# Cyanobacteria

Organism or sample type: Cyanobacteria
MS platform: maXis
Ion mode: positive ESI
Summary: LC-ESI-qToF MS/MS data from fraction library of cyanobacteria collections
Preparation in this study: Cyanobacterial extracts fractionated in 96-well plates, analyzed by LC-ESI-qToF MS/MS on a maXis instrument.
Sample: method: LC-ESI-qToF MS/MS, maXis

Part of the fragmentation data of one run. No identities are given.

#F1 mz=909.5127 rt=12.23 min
s (over 33%): 226.9522 537.2289 555.2387 581.2172 631.2540 632.2560
m (8 to 33%): 513.2294 587.2623 613.2463 614.2471

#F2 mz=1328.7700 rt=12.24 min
s (over 33%): 591.2606 592.2676 869.5608 870.5645
m (8 to 33%): 226.9548 577.2841 590.2532 594.2653 871.5625 997.6709

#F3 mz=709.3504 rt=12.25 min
s (over 33%): 495.2638 663.4529 664.4584
m (8 to 33%): 158.9631 226.9510 551.3290 552.3265 665.4597 705.4916 707.4905

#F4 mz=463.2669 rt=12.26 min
s (over 33%): 107.9661 110.1061 226.9516 242.2887 261.1438 270.3157 393.2114 420.3323 431.2722 461.3223

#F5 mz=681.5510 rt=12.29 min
s (over 33%): 136.1137 149.0979 204.0850 209.0407 226.9523 277.2490 495.2751 514.8290 613.3337 663.4485

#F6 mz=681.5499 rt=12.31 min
s (over 33%): 150.1335 222.0947 226.9496 291.1923 305.1578 456.3316 613.3370 647.5491 678.4295 678.4794

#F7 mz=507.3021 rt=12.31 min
s (over 33%): 505.5441
m (8 to 33%): 169.9892 371.1084 391.1644 437.2339 441.2931 492.5611 504.2948 505.2405 505.3224

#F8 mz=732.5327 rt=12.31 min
s (over 33%): 226.9513 349.1975 350.2015
m (8 to 33%): 122.0974 149.1101 351.1983 430.9141 597.0145 677.4299 730.6243

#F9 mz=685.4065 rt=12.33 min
s (over 33%): 683.4313
m (8 to 33%): 158.9654 307.9792 383.1438 682.5546 683.5825
w (up to 8%): 129.9881 136.1182 254.1301 407.9684

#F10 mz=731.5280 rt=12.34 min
s (over 33%): 349.1984 727.4539 728.4592
m (8 to 33%): 226.9512 350.2016 351.2063 362.9203 430.9120 687.4362 729.4579

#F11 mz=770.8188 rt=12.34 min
s (over 33%): 226.9520 430.9156 498.8966 566.8869 634.8782
m (8 to 33%): 108.0818 158.9656 362.9232 593.0555 768.5328

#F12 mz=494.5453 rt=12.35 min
s (over 33%): 226.9509
m (8 to 33%): 158.9648 357.1517 362.9258 427.2608 430.9145 455.3229 491.5287 492.2820 492.5359

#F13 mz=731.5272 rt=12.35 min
s (over 33%): 349.1991
m (8 to 33%): 226.9515 350.2006 430.9120 687.4431 727.4578 728.0190 728.4623
w (up to 8%): 97.8565 729.4649

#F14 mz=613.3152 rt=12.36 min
s (over 33%): 158.9669 161.0938 184.8863 284.2699 342.0520 358.1752 474.9383 525.2445 557.4263 610.4827

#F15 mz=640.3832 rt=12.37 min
s (over 33%): 226.9494 282.3074 287.1521 311.2928 312.2997 569.3110 571.3182 637.4466 637.5394 638.5682

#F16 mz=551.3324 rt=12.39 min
s (over 33%): 150.1297 254.2829 282.3148 436.4771 464.5099 481.2595 508.5443 548.4677 548.5967 549.2851

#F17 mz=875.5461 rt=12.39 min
s (over 33%): 807.5905 808.5924
m (8 to 33%): 226.9498 362.9211 430.9061 456.3054 741.8691 809.5934 872.5721 873.7814

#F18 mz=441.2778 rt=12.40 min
s (over 33%): 371.1601 372.1589 438.2391 439.2392 439.4991
m (8 to 33%): 95.0854 174.1229 184.8889 300.9627 315.1366

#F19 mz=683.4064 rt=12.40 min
s (over 33%): 158.9586 226.9517 495.2621 681.5766
m (8 to 33%): 314.0038 379.9141 461.0355 613.3460 614.3413 663.4468

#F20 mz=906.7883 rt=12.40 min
s (over 33%): 226.9499 537.2252 555.2382 581.2151 587.2610 613.2410 631.2485 632.2542
m (8 to 33%): 538.2282 588.2672

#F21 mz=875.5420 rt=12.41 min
s (over 33%): 226.9513 807.5958 808.5926 873.5613
m (8 to 33%): 217.1096 265.9597 525.3258 594.2819 809.5996 829.5839

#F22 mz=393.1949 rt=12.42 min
s (over 33%): 129.9909 149.0228 158.9659 226.9515 257.0732 275.1132 390.2286 390.2635 391.1685 391.2143

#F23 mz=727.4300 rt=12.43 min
s (over 33%): 349.2004 685.4377 686.4407
m (8 to 33%): 226.9516 350.2034 383.3672 466.5254 653.2633 687.4673 725.4460

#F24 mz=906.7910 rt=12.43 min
s (over 33%): 226.9514 537.2268 555.2379 581.2132 613.2396 631.2544 632.2552
m (8 to 33%): 538.2279 587.2623 903.5655

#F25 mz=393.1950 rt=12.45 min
s (over 33%): 100.1096 158.9659 226.9557 232.9804 247.3072 293.2099 329.2442 349.1625 349.2666 391.2614

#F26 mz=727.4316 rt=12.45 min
s (over 33%): 349.2003 685.4379
m (8 to 33%): 159.1155 350.2057 383.3728 408.2352 657.3596 686.4333 725.4089 725.5844

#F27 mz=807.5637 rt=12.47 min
s (over 33%): 226.9509 523.3254 524.3295 525.3404
m (8 to 33%): 150.1310 339.2933 341.3071 526.3398 537.9130 770.8799

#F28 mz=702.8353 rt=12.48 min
s (over 33%): 158.9656 226.9541 430.9148
m (8 to 33%): 149.0967 362.9312 431.9192 466.5316 498.9042 566.8904 634.8824

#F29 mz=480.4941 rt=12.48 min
s (over 33%): 123.1111 133.1359 256.2592 257.1627 413.2737 441.2935 441.9077 478.2452 478.3400 478.5291

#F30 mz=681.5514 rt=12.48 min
s (over 33%): 151.1314 298.9271 347.3243 355.2263 613.3449 633.9317 662.6395 678.4193 678.5226 679.4642

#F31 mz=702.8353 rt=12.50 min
s (over 33%): 226.9544 362.9277 430.9154 566.8857
m (8 to 33%): 158.9652 227.9561 363.9381 498.9084 499.9093 634.8791

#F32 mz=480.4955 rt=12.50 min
s (over 33%): 209.0412 228.2318 249.0718 256.2608 270.2869 284.3043 413.2691 441.3026 477.8755 478.2820

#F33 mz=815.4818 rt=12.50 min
s (over 33%): 150.1293 534.2593 535.2672 536.2701 813.5665
m (8 to 33%): 226.9521 494.5652 537.2693 608.8755 682.5836
